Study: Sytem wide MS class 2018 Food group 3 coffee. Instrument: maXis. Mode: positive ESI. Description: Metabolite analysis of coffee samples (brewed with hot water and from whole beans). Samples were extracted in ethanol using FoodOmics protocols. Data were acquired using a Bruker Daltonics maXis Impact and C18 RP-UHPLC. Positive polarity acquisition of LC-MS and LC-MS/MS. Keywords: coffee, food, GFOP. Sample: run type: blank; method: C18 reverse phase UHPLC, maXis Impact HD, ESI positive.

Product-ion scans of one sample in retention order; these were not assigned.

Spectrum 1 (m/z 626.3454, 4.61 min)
393.967 : 4
478.992 : 4
540.007 : 3
541.011 : 12
542.009 : 4
559.019 : 4
622.029 : 4
623.032 : 100
624.036 : 29
626.351 : 5

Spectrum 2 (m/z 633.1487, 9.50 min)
184.887 : 4
633.150 : 100

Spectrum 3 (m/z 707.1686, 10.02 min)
707.170 : 100

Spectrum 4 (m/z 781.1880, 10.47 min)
781.188 : 100

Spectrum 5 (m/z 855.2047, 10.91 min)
295.898 : 7
855.207 : 100

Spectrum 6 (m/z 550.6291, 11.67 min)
237.980 : 5
550.629 : 100

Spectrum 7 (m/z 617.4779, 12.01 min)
215.995 : 3
289.942 : 3
295.899 : 3
300.944 : 3
331.963 : 3
477.997 : 7
540.006 : 12
559.517 : 100
560.522 : 40
561.522 : 7
615.576 : 7

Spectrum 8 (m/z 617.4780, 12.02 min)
215.992 : 3
275.913 : 3
477.993 : 10
540.003 : 15
558.020 : 6
559.451 : 4
559.519 : 100
560.524 : 38
561.526 : 5
615.578 : 8

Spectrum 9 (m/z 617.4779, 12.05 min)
87.978 : 14
152.965 : 21
195.972 : 20
215.999 : 15
477.994 : 18
540.007 : 41
559.521 : 100
560.518 : 73
561.525 : 17
615.575 : 19

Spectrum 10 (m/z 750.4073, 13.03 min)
317.876 : 4
709.380 : 100
710.386 : 44
711.384 : 41
712.383 : 9

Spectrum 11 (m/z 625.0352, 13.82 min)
477.990 : 5
540.006 : 11
558.016 : 4
622.029 : 100
623.032 : 18
